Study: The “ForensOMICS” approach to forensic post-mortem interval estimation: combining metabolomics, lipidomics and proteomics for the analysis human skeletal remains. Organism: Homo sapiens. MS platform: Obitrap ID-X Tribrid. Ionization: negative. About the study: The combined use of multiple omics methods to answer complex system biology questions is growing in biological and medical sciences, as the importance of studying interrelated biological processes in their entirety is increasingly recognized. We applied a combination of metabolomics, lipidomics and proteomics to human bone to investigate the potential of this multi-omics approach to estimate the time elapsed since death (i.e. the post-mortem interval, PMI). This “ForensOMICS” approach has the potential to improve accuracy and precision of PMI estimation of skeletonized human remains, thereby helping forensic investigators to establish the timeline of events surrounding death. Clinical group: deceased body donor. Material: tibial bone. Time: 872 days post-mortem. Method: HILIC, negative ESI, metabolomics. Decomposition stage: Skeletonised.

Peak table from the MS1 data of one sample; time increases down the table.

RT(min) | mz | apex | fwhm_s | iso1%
2.52 | 464.373 | 2.4e5 | 5 | 30
2.52 | 398.289 | 1.9e5 | 6 | -
2.52 | 597.435 | 1.8e5 | 11 | -
2.52 | 552.427 | 1.7e5 | 8 | -
2.52 | 465.221 | 1.6e5 | 6 | -
2.52 | 437.338 | 1.6e5 | 4 | -
2.52 | 562.413 | 1.5e5 | 12 | -
2.52 | 523.398 | 1.5e5 | 15 | -
2.52 | 673.542 | 1.5e5 | 4 | -
2.52 | 713.574 | 1.3e5 | 4 | -
2.52 | 689.461 | 1.1e5 | 14 | 65
2.52 | 499.326 | 1.1e5 | 15 | -
2.52 | 459.295 | 1.1e5 | 5 | -
2.52 | 432.346 | 1.0e5 | 12 | -
2.52 | 607.537 | 9.7e4 | 5 | -
2.52 | 572.466 | 9.3e4 | 9 | -
2.52 | 683.419 | 8.7e4 | 4 | -
2.52 | 734.561 | 8.5e4 | 4 | -
2.52 | 454.351 | 8.3e4 | 7 | -
2.52 | 693.455 | 8.0e4 | 8 | -
2.52 | 614.447 | 8.0e4 | 20 | -
2.52 | 710.555 | 7.9e4 | 5 | -
2.52 | 485.382 | 7.0e4 | 7 | -
2.52 | 901.674 | 6.4e4 | 13 | -
2.52 | 877.672 | 5.9e4 | 17 | -
2.52 | 461.325 | 5.2e4 | 5 | -
2.52 | 512.176 | 5.0e4 | 4 | -
2.53 | 668.544 | 2.4e5 | 11 | 42
2.53 | 617.352 | 1.7e5 | 24 | -
2.53 | 641.463 | 1.7e5 | 8 | -
2.53 | 662.465 | 1.4e5 | 10 | -
2.53 | 475.307 | 1.1e5 | 5 | -
2.53 | 805.621 | 9.1e4 | 25 | -
2.53 | 745.446 | 8.9e4 | 2 | -
2.53 | 693.540 | 7.9e4 | 8 | -
2.53 | 474.156 | 7.6e4 | 10 | -
2.53 | 598.410 | 7.2e4 | 5 | -
2.53 | 389.304 | 6.8e4 | 9 | -
2.54 | 508.332 | 7.4e4 | 5 | -
2.55 | 375.255 | 1.1e5 | 10 | -
2.55 | 586.445 | 6.6e4 | 10 | -
2.55 | 676.481 | 6.5e4 | 5 | -
2.56 | 524.334 | 2.6e5 | 5 | 23
2.56 | 649.428 | 1.4e5 | 13 | -
2.56 | 641.442 | 1.4e5 | 10 | -
2.56 | 416.315 | 1.1e5 | 5 | -
2.56 | 523.362 | 8.5e4 | 14 | -
2.56 | 624.391 | 8.1e4 | 8 | -
2.56 | 395.290 | 7.6e4 | 7 | -
2.56 | 524.429 | 4.5e4 | 7 | -
2.57 | 661.464 | 2.8e5 | 10 | -
2.57 | 675.442 | 2.8e5 | 15 | -
2.57 | 455.248 | 2.3e5 | 11 | -
2.57 | 507.329 | 2.2e5 | 7 | -
2.57 | 646.466 | 1.7e5 | 12 | -
2.57 | 549.414 | 1.6e5 | 8 | -
2.57 | 847.460 | 1.5e5 | 7 | 59
2.57 | 438.357 | 1.4e5 | 10 | -
2.57 | 501.320 | 1.4e5 | 5 | -
2.57 | 520.908 | 1.3e5 | 18 | -
2.57 | 377.243 | 1.3e5 | 10 | -
2.57 | 844.460 | 1.3e5 | 5 | -
2.57 | 705.541 | 1.2e5 | 5 | -
2.57 | 525.377 | 1.2e5 | 14 | -
2.57 | 695.507 | 1.1e5 | 13 | -
2.57 | 395.326 | 1.0e5 | 3 | -
2.57 | 550.446 | 1.0e5 | 10 | -
2.57 | 665.517 | 9.8e4 | 8 | -
2.57 | 765.604 | 9.1e4 | 3 | -
2.57 | 699.441 | 8.9e4 | 10 | -
2.57 | 598.467 | 6.0e4 | 7 | -
2.57 | 395.255 | 5.7e4 | 5 | -
2.58 | 513.405 | 1.7e5 | 9 | -
2.58 | 446.904 | 1.1e5 | 13 | -
2.58 | 356.279 | 7.9e4 | 7 | -
2.58 | 505.333 | 7.2e4 | 6 | -
2.58 | 527.393 | 7.2e4 | 8 | -
2.58 | 562.445 | 6.7e4 | 18 | -
2.58 | 588.896 | 6.7e4 | 8 | -
2.58 | 496.369 | 6.5e4 | 4 | -
2.59 | 409.189 | 1.8e5 | 6 | -
2.59 | 639.501 | 1.8e5 | 7 | -
2.59 | 683.544 | 1.6e5 | 7 | -
2.59 | 415.206 | 1.6e5 | 7 | -
2.59 | 642.394 | 1.3e5 | 4 | -
2.59 | 665.461 | 1.1e5 | 20 | -
2.59 | 483.193 | 8.8e4 | 5 | -
2.59 | 453.332 | 8.6e4 | 4 | -
2.59 | 661.397 | 8.4e4 | 7 | -
2.59 | 608.417 | 7.2e4 | 18 | -
2.59 | 411.233 | 6.9e4 | 4 | -
2.59 | 477.175 | 6.5e4 | 6 | -
2.59 | 463.376 | 5.4e4 | 5 | -
2.59 | 369.083 | 4.9e4 | 4 | -
2.60 | 657.433 | 2.4e5 | 7 | 44
2.60 | 725.591 | 2.4e5 | 7 | -
2.60 | 430.331 | 2.3e5 | 5 | -
2.60 | 504.404 | 2.2e5 | 5 | -
2.60 | 367.320 | 2.2e5 | 16 | -
2.60 | 355.284 | 2.2e5 | 5 | -
2.60 | 555.424 | 2.1e5 | 13 | 46
2.60 | 618.478 | 2.1e5 | 11 | -
2.60 | 527.288 | 2.1e5 | 7 | 33
2.60 | 652.483 | 2.0e5 | 7 | -
2.60 | 923.716 | 1.9e5 | 13 | -
2.60 | 366.308 | 1.8e5 | 4 | -
2.60 | 650.499 | 1.7e5 | 14 | -
2.60 | 570.337 | 1.6e5 | 14 | -
2.60 | 377.162 | 1.6e5 | 9 | -
2.60 | 391.320 | 1.5e5 | 8 | -
2.60 | 429.357 | 1.5e5 | 4 | -
2.60 | 398.130 | 1.4e5 | 8 | -
2.60 | 536.430 | 1.4e5 | 7 | -
2.60 | 456.346 | 1.3e5 | 4 | -
2.60 | 693.492 | 1.2e5 | 13 | -
2.60 | 686.461 | 1.2e5 | 5 | -
2.60 | 841.460 | 1.2e5 | 5 | -
2.60 | 492.277 | 1.2e5 | 4 | -
2.60 | 457.351 | 1.1e5 | 10 | -
2.60 | 701.483 | 1.1e5 | 8 | -
2.60 | 494.384 | 1.1e5 | 9 | -
2.60 | 704.545 | 9.6e4 | 6 | -
2.60 | 545.164 | 9.4e4 | 9 | -
2.60 | 678.530 | 9.4e4 | 13 | -
2.60 | 678.496 | 9.2e4 | 12 | -
2.60 | 427.161 | 9.2e4 | 6 | -
2.60 | 468.374 | 8.5e4 | 9 | -
2.60 | 613.150 | 8.5e4 | 9 | -
2.60 | 571.454 | 8.5e4 | 9 | -
2.60 | 520.401 | 8.3e4 | 20 | -
2.60 | 359.260 | 8.2e4 | 7 | -
2.60 | 618.351 | 8.0e4 | 13 | -
2.60 | 1115.034 | 7.6e4 | 4 | -
2.60 | 692.476 | 7.4e4 | 9 | -
2.60 | 566.472 | 7.2e4 | 5 | -
2.60 | 696.511 | 7.2e4 | 5 | -
2.60 | 450.330 | 7.2e4 | 11 | -
2.60 | 431.315 | 4.9e4 | 5 | -
2.61 | 452.921 | 2.6e5 | 16 | -
2.61 | 632.457 | 2.2e5 | 17 | -
2.61 | 466.388 | 1.9e5 | 8 | -
2.61 | 380.271 | 1.7e5 | 17 | -
2.61 | 634.503 | 1.6e5 | 7 | -
2.61 | 632.486 | 9.8e4 | 7 | -
2.61 | 477.357 | 9.8e4 | 17 | -
2.61 | 690.529 | 9.3e4 | 14 | -
2.61 | 663.445 | 8.0e4 | 12 | -
2.61 | 522.415 | 7.9e4 | 33 | -
2.61 | 458.877 | 6.7e4 | 13 | -
2.61 | 521.383 | 6.6e4 | 7 | -
2.62 | 569.476 | 1.6e5 | 6 | -
2.62 | 685.458 | 1.6e5 | 7 | -
2.62 | 397.087 | 1.3e5 | 14 | -
2.62 | 492.404 | 1.3e5 | 5 | -
2.62 | 477.156 | 1.0e5 | 11 | -
2.62 | 645.433 | 9.8e4 | 11 | -
2.62 | 631.418 | 8.9e4 | 15 | -
2.62 | 640.503 | 8.1e4 | 4 | -
2.63 | 377.302 | 2.9e5 | 16 | 35
2.63 | 691.476 | 1.4e5 | 12 | -
2.63 | 578.406 | 1.2e5 | 13 | -
2.63 | 452.409 | 8.4e4 | 4 | -
2.63 | 581.138 | 8.2e4 | 6 | -
2.64 | 369.299 | 2.3e5 | 6 | -
2.64 | 648.482 | 2.2e5 | 11 | -
2.64 | 531.328 | 2.1e5 | 5 | -
2.64 | 439.377 | 2.1e5 | 8 | 26
2.64 | 683.457 | 2.1e5 | 4 | -
2.64 | 692.540 | 2.0e5 | 14 | 54
2.64 | 613.444 | 1.9e5 | 7 | -
2.64 | 620.494 | 1.6e5 | 7 | -
2.64 | 355.262 | 1.5e5 | 5 | -
2.64 | 578.441 | 1.4e5 | 16 | -
2.64 | 417.335 | 1.3e5 | 6 | -
2.64 | 658.472 | 1.1e5 | 12 | -
2.64 | 740.544 | 1.1e5 | 9 | -
2.64 | 419.172 | 1.1e5 | 3 | -
2.64 | 462.297 | 1.0e5 | 6 | -
2.64 | 449.361 | 9.7e4 | 20 | -
2.64 | 735.540 | 8.1e4 | 4 | -
2.64 | 648.392 | 7.9e4 | 4 | -
2.64 | 416.300 | 7.6e4 | 4 | -
2.64 | 444.310 | 7.4e4 | 4 | -
2.64 | 421.279 | 7.1e4 | 5 | -
2.64 | 536.197 | 7.0e4 | 8 | -
2.64 | 772.483 | 7.0e4 | 9 | -
2.64 | 743.429 | 5.7e4 | 11 | -
2.65 | 382.294 | 2.8e5 | 5 | 28
2.65 | 386.289 | 2.6e5 | 4 | -
2.65 | 795.615 | 2.5e5 | 4 | 39
2.65 | 389.158 | 2.3e5 | 4 | -
2.65 | 387.161 | 2.3e5 | 4 | -
2.65 | 667.476 | 2.1e5 | 12 | 55
2.65 | 427.341 | 2.0e5 | 5 | -
2.65 | 515.372 | 1.3e5 | 7 | -
2.65 | 722.556 | 1.2e5 | 8 | -
2.65 | 525.414 | 1.2e5 | 9 | -
2.65 | 420.277 | 9.2e4 | 4 | -
2.65 | 373.234 | 8.9e4 | 6 | -
2.65 | 518.420 | 8.5e4 | 6 | -
2.65 | 585.414 | 8.1e4 | 13 | -
2.65 | 370.294 | 8.0e4 | 14 | -
2.65 | 662.498 | 8.0e4 | 4 | -
2.65 | 869.686 | 7.8e4 | 7 | -
2.65 | 519.367 | 7.2e4 | 8 | -
2.65 | 484.332 | 6.5e4 | 5 | -
2.65 | 450.357 | 6.2e4 | 3 | -
2.65 | 506.420 | 5.8e4 | 5 | -
2.65 | 686.496 | 5.7e4 | 4 | -
2.65 | 887.694 | 5.4e4 | 5 | -
2.65 | 639.410 | 5.1e4 | 7 | -
2.65 | 497.382 | 5.1e4 | 4 | -
2.66 | 362.245 | 1.7e5 | 5 | -
2.66 | 619.491 | 1.2e5 | 16 | -
2.66 | 706.560 | 1.1e5 | 17 | -
2.66 | 675.481 | 1.1e5 | 12 | -
2.66 | 380.290 | 8.1e4 | 2 | -
2.66 | 404.328 | 7.0e4 | 3 | -
2.66 | 391.155 | 7.0e4 | 3 | -
2.66 | 369.336 | 6.2e4 | 6 | -
2.66 | 364.242 | 5.9e4 | 2 | -
2.67 | 476.303 | 2.4e5 | 5 | -
2.67 | 451.325 | 2.0e5 | 5 | -
2.67 | 580.365 | 9.8e4 | 6 | -
2.67 | 589.492 | 9.8e4 | 6 | -
2.67 | 553.370 | 8.3e4 | 11 | -
2.67 | 547.471 | 8.0e4 | 4 | -
2.67 | 414.180 | 7.6e4 | 4 | -
2.68 | 481.329 | 2.4e5 | 10 | 32
2.68 | 415.341 | 1.7e5 | 5 | -
2.68 | 490.297 | 1.1e5 | 3 | -
2.68 | 466.275 | 9.5e4 | 4 | -
2.68 | 646.504 | 8.9e4 | 5 | -
2.68 | 441.297 | 8.2e4 | 3 | -
2.68 | 752.609 | 5.1e4 | 7 | -
2.69 | 573.390 | 2.2e5 | 6 | 44
2.69 | 600.410 | 1.8e5 | 5 | -
2.69 | 643.432 | 1.6e5 | 8 | -
2.69 | 389.245 | 1.1e5 | 3 | -
2.69 | 646.477 | 8.0e4 | 3 | -
2.69 | 648.368 | 7.3e4 | 6 | -
2.69 | 566.405 | 6.6e4 | 12 | -
2.69 | 617.417 | 6.4e4 | 6 | -
2.69 | 460.308 | 5.4e4 | 4 | -
2.70 | 368.245 | 2.1e5 | 6 | -
2.70 | 405.172 | 2.1e5 | 6 | 39
2.70 | 652.441 | 1.8e5 | 7 | -
2.70 | 626.425 | 1.7e5 | 8 | -
2.70 | 407.351 | 1.6e5 | 5 | -
2.70 | 644.436 | 1.2e5 | 5 | 67
2.70 | 442.282 | 9.7e4 | 3 | -
2.70 | 493.294 | 9.2e4 | 4 | -
2.70 | 436.264 | 9.2e4 | 5 | -
2.70 | 641.509 | 8.1e4 | 5 | -
2.70 | 675.388 | 6.7e4 | 7 | -
2.70 | 438.287 | 6.5e4 | 6 | -
2.70 | 576.408 | 6.4e4 | 6 | -
2.70 | 455.363 | 5.4e4 | 3 | -
2.70 | 731.155 | 5.2e4 | 3 | -
2.70 | 561.302 | 4.3e4 | 6 | -
2.70 | 438.261 | 4.0e4 | 3 | -
2.71 | 406.305 | 3.0e5 | 8 | -
2.71 | 446.293 | 2.9e5 | 5 | 34
2.71 | 508.347 | 2.2e5 | 8 | -
2.71 | 477.341 | 2.0e5 | 9 | 32
2.71 | 463.283 | 1.5e5 | 6 | -
2.71 | 670.451 | 1.5e5 | 7 | 68
2.71 | 656.508 | 1.4e5 | 6 | -
2.71 | 495.313 | 7.7e4 | 3 | -
2.71 | 633.340 | 7.4e4 | 6 | -
2.71 | 807.152 | 7.1e4 | 4 | 79
2.71 | 399.321 | 5.6e4 | 5 | -
2.71 | 618.446 | 5.5e4 | 6 | -
2.71 | 650.366 | 5.5e4 | 5 | -
2.71 | 468.316 | 5.2e4 | 4 | -
2.71 | 657.504 | 4.8e4 | 5 | -
2.71 | 606.321 | 4.8e4 | 7 | -
2.71 | 453.375 | 4.8e4 | 5 | -
2.73 | 571.434 | 1.3e5 | 10 | -
2.73 | 577.502 | 4.6e4 | 6 | -
2.73 | 392.255 | 4.5e4 | 4 | -
2.74 | 416.282 | 9.3e4 | 5 | -
2.74 | 530.368 | 5.8e4 | 3 | -
2.74 | 560.270 | 5.0e4 | 4 | -
2.74 | 494.332 | 4.9e4 | 5 | -
2.75 | 509.349 | 6.7e4 | 11 | -
2.76 | 725.426 | 1.2e5 | 7 | 60
2.76 | 751.441 | 1.2e5 | 2 | 31
2.76 | 768.469 | 9.2e4 | 3 | -
2.76 | 988.984 | 6.0e4 | 5 | -
2.77 | 650.423 | 1.4e5 | 7 | -
2.77 | 993.589 | 8.1e4 | 5 | 59
2.77 | 653.442 | 7.9e4 | 9 | -
2.77 | 623.404 | 6.7e4 | 8 | -
2.77 | 693.461 | 6.3e4 | 8 | -
2.77 | 665.370 | 5.8e4 | 3 | -
2.77 | 473.304 | 5.2e4 | 4 | -
2.77 | 685.395 | 5.2e4 | 5 | -
2.77 | 1010.579 | 4.5e4 | 3 | -
2.78 | 431.188 | 2.8e5 | 4 | 40
2.78 | 575.406 | 2.3e5 | 8 | -
2.78 | 415.308 | 1.9e5 | 4 | 45
2.78 | 442.327 | 1.8e5 | 3 | -
2.78 | 625.421 | 1.6e5 | 9 | -
2.78 | 439.282 | 1.5e5 | 4 | -
2.78 | 405.335 | 1.3e5 | 11 | -
2.78 | 735.576 | 1.1e5 | 5 | 58
2.78 | 456.343 | 1.1e5 | 2 | -
2.78 | 577.406 | 9.8e4 | 4 | -
2.78 | 658.485 | 9.0e4 | 5 | -
2.78 | 638.407 | 8.6e4 | 7 | -
2.78 | 599.406 | 7.9e4 | 9 | -
2.78 | 402.284 | 7.6e4 | 7 | -
2.78 | 413.337 | 7.4e4 | 5 | -
2.78 | 630.399 | 6.8e4 | 4 | -
2.78 | 683.420 | 5.6e4 | 13 | -
2.78 | 572.437 | 5.6e4 | 10 | -
2.78 | 691.388 | 5.5e4 | 5 | -
2.78 | 711.411 | 4.9e4 | 5 | -
2.79 | 516.313 | 2.6e5 | 4 | -
2.79 | 750.495 | 2.5e5 | 5 | 53
2.79 | 368.245 | 2.0e5 | 4 | -
2.79 | 777.622 | 1.9e5 | 5 | -
2.79 | 475.341 | 1.6e5 | 4 | 48
2.79 | 778.625 | 1.6e5 | 5 | -
2.79 | 390.276 | 8.4e4 | 2 | -
2.79 | 1019.813 | 7.5e4 | 5 | -
2.79 | 432.277 | 7.3e4 | 5 | -
2.79 | 875.526 | 7.2e4 | 5 | 72
2.79 | 532.436 | 5.4e4 | 5 | -
2.79 | 441.280 | 4.5e4 | 8 | -
2.80 | 499.283 | 2.1e5 | 6 | 31
2.80 | 776.511 | 1.8e5 | 9 | -
2.80 | 785.630 | 1.6e5 | 5 | 52
2.80 | 626.469 | 1.6e5 | 9 | -
2.80 | 374.290 | 1.5e5 | 5 | -
2.80 | 455.372 | 1.5e5 | 8 | -
2.80 | 1174.935 | 1.3e5 | 6 | -
2.80 | 565.393 | 1.2e5 | 7 | -
2.80 | 975.783 | 1.1e5 | 4 | -
2.80 | 674.498 | 1.1e5 | 12 | -
2.80 | 403.321 | 1.0e5 | 5 | -
2.80 | 1156.901 | 1.0e5 | 4 | -
2.80 | 596.416 | 1.0e5 | 6 | -
2.80 | 469.388 | 9.1e4 | 8 | -
2.80 | 797.575 | 8.7e4 | 4 | -
2.80 | 1133.904 | 8.6e4 | 6 | -
2.80 | 569.265 | 7.8e4 | 8 | -
2.80 | 1176.934 | 7.4e4 | 5 | -
2.80 | 871.700 | 7.1e4 | 13 | -
2.80 | 1105.879 | 7.0e4 | 4 | -
2.80 | 533.289 | 6.8e4 | 5 | -
2.80 | 598.500 | 6.5e4 | 10 | -
2.80 | 430.297 | 6.5e4 | 5 | -
2.80 | 1173.909 | 5.8e4 | 6 | -
2.80 | 604.266 | 5.3e4 | 5 | -
2.80 | 642.376 | 5.3e4 | 12 | -
2.80 | 453.277 | 5.0e4 | 2 | -
2.81 | 383.315 | 2.2e5 | 5 | -
2.81 | 374.130 | 1.8e5 | 6 | 29
2.81 | 399.250 | 1.8e5 | 6 | 31
2.81 | 565.497 | 1.5e5 | 4 | -
2.81 | 561.663 | 8.2e4 | 8 | -
2.81 | 550.412 | 4.5e4 | 2 | -
2.82 | 403.286 | 2.9e5 | 16 | 21
2.82 | 741.604 | 2.7e5 | 5 | 48
2.82 | 494.358 | 1.7e5 | 5 | -
2.82 | 383.290 | 1.7e5 | 5 | -
2.82 | 393.335 | 1.2e5 | 17 | -
2.82 | 467.237 | 9.0e4 | 6 | -
2.82 | 470.354 | 8.7e4 | 10 | -
2.82 | 463.324 | 8.3e4 | 14 | -
2.82 | 724.571 | 7.3e4 | 11 | -
2.82 | 637.484 | 6.7e4 | 8 | -
2.82 | 485.383 | 6.0e4 | 6 | -
2.82 | 626.494 | 5.6e4 | 4 | -
2.82 | 461.220 | 5.2e4 | 7 | -
2.82 | 405.302 | 2.2e5 | 15 | -
2.82 | 919.687 | 1.7e5 | 15 | -
2.82 | 492.404 | 1.6e5 | 5 | 29
2.82 | 513.377 | 1.6e5 | 6 | -
2.82 | 411.321 | 1.5e5 | 6 | 36
2.82 | 525.298 | 1.5e5 | 6 | -
2.82 | 594.392 | 1.4e5 | 5 | -
2.82 | 640.464 | 1.4e5 | 15 | -
2.82 | 420.321 | 1.4e5 | 11 | -
2.82 | 421.282 | 1.3e5 | 8 | -
2.82 | 565.267 | 1.2e5 | 7 | -
2.82 | 367.320 | 1.1e5 | 8 | -
2.82 | 495.313 | 1.0e5 | 5 | -
2.82 | 514.891 | 9.3e4 | 8 | -
2.82 | 761.543 | 8.6e4 | 6 | -
2.82 | 752.498 | 7.3e4 | 6 | -
2.82 | 505.334 | 6.5e4 | 5 | -
2.82 | 522.416 | 3.8e4 | 3 | -
2.83 | 435.346 | 2.6e5 | 7 | 38
2.83 | 421.330 | 2.3e5 | 7 | 33
2.83 | 477.156 | 1.7e5 | 7 | -
2.83 | 658.434 | 1.4e5 | 13 | -
2.83 | 377.299 | 1.2e5 | 16 | -
